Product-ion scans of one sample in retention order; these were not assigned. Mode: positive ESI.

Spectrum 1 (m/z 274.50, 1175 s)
strong (>30%): 149.023
medium (5-30%): 150.026 205.085
weak (<5%): 57.069 60.080 74.096 95.085 121.028 151.030 206.089 256.299 270.280 270.318 271.279

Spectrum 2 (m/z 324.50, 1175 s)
strong (>30%): 147.079 149.060 181.085 237.152 281.247 301.140 304.300 305.272 317.116
medium (5-30%): 107.048 279.231 285.249 295.228 300.354

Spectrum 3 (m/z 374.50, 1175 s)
strong (>30%): 149.022 163.074 195.122 331.262 347.257 349.279 355.070 368.313 369.238
medium (5-30%): 227.194 353.264 355.272 365.149 371.101

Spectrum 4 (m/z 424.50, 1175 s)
strong (>30%): 185.118 223.172 279.237 355.275 387.325 393.319 401.282 403.318 405.241 405.333 409.287 411.336 415.253 421.336

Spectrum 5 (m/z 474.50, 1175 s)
strong (>30%): 341.020 341.304 421.334 429.092 445.118 445.324 447.342 452.368 457.236 459.300 461.321 463.340 464.323 465.353

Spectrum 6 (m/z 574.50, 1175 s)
strong (>30%): 562.325 563.329
medium (5-30%): 104.105 503.253 504.255 524.367 564.328 565.325
weak (<5%): 184.073 505.255 525.368 550.389 550.629 567.333

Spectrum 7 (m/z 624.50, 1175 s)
strong (>30%): 355.066 562.325 610.182 611.183 612.181 617.435
medium (5-30%): 184.074 546.351 563.330 611.354 615.440 618.438 619.474 620.442

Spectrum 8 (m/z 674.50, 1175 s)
strong (>30%): 184.072 562.325 655.383 656.385 661.447
medium (5-30%): 429.087 652.437 656.496 657.378 658.384 663.445 664.440 665.451 666.466

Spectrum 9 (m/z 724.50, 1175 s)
strong (>30%): 184.072 703.575 704.582 722.508
medium (5-30%): 562.324 700.402 701.410 701.555 702.562 705.471 705.572 713.492 714.504 724.503

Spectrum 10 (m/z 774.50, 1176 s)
strong (>30%): 562.326 766.535 767.542
medium (5-30%): 184.077 503.259 546.369 563.324 756.539 757.506 758.230 760.246 762.556 768.552 770.531

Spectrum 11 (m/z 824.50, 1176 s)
strong (>30%): 562.331 563.332 810.552 811.568 814.566 817.608
medium (5-30%): 800.577 803.641 804.641 812.583 815.634 816.580 818.486 818.628

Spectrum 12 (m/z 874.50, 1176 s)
strong (>30%): 562.327 563.336 854.599
medium (5-30%): 546.362 850.570 852.602 854.527 855.597 858.079 860.631 864.569 870.536 871.514 872.548

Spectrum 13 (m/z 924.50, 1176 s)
strong (>30%): 546.346 562.328 563.330
medium (5-30%): 503.256 547.353 564.320 627.533 904.018 908.475 915.515 918.018 919.480 920.643 922.056

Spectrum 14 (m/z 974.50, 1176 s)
strong (>30%): 546.353 562.324
medium (5-30%): 524.370 547.358 563.327 564.325 918.069 958.159 962.171 962.546 966.593 969.559 972.149 972.599

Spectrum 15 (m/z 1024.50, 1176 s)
strong (>30%): 562.329 563.331
medium (5-30%): 524.374 525.379 546.356 547.360 564.328 1002.654 1009.680 1012.790
weak (<5%): 503.264 1003.638 1008.664 1016.624

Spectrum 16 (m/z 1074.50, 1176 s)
strong (>30%): 562.324
medium (5-30%): 503.248 546.353 563.328 564.325 1051.975 1054.713 1059.944 1062.687 1067.683 1067.952 1068.667 1069.707 1070.727

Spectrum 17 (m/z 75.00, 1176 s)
strong (>30%): 59.050
medium (5-30%): 53.003 53.038 60.051 60.081 61.031 69.044 70.065 72.080
weak (<5%): 50.016 52.031 58.066 65.040 73.063

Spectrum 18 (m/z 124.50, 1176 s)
strong (>30%): 58.064 59.049 65.038 118.085 121.029
medium (5-30%): 73.064 77.038 78.038 79.052 91.053 92.049 93.056 107.073 122.093

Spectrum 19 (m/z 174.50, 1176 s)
strong (>30%): 135.046 149.022 158.153
medium (5-30%): 65.037 73.065 91.054 107.050 133.063 149.117 150.026 157.085 158.095 159.160 170.096

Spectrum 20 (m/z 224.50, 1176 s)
strong (>30%): 149.023 205.158
medium (5-30%): 121.031 145.101 155.071 159.066 177.056 183.110 214.088 217.110 218.103 219.177 220.179 222.115

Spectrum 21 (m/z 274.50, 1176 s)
strong (>30%): 149.023
medium (5-30%): 150.026 205.086
weak (<5%): 57.070 60.080 74.095 121.028 151.029 201.046 206.090 255.181 256.301

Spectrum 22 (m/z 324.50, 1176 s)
strong (>30%): 107.049 147.082 149.062 181.087 237.150 300.353 301.146 304.298 307.259 317.116
medium (5-30%): 133.095 299.226 302.144 310.241

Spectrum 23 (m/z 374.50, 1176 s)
strong (>30%): 133.096 149.023 163.074 167.034 301.261 319.270 329.249 331.262 343.264 349.291 355.288 368.318 371.300
medium (5-30%): 257.211

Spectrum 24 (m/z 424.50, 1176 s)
strong (>30%): 279.233 385.308 387.321 401.271 401.325 403.225 403.323 405.239 405.334 406.269 409.285 411.326 419.315 421.330

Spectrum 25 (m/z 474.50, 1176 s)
strong (>30%): 341.018 419.318 421.331 429.088 429.327 445.122 445.329 447.347 452.370 457.233 461.326 463.342 465.354 466.357

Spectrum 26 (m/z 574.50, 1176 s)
strong (>30%): 503.253 562.324 563.327
medium (5-30%): 104.107 504.255 524.365 550.386 550.624 564.323 565.330
weak (<5%): 184.073 505.250 551.388 559.464

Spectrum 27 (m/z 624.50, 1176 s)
strong (>30%): 355.068 546.352 562.321 563.327 610.182 611.181 611.356 612.176 617.432
medium (5-30%): 221.083 356.072 612.363 613.182 619.411

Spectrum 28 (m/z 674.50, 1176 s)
strong (>30%): 184.075 562.326 655.379 656.381 661.456
medium (5-30%): 429.090 563.332 651.397 656.500 657.363 662.442 663.435 665.428 666.474

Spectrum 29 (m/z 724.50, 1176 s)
strong (>30%): 184.075 703.581 704.580 722.508
medium (5-30%): 562.329 682.456 700.416 701.421 701.564 705.482 705.583 713.503 714.506 724.511

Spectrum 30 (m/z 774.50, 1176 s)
strong (>30%): 562.329 766.529 767.525
medium (5-30%): 184.072 563.331 749.503 750.507 758.230 758.554 759.234 760.229 762.512 763.478 768.539

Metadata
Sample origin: Homo sapiens
Mass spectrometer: TripleTOF 5600+
Material: serum
Clinical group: NASH with hepatocellular carcinoma
Method: SWATH positive mode
Study: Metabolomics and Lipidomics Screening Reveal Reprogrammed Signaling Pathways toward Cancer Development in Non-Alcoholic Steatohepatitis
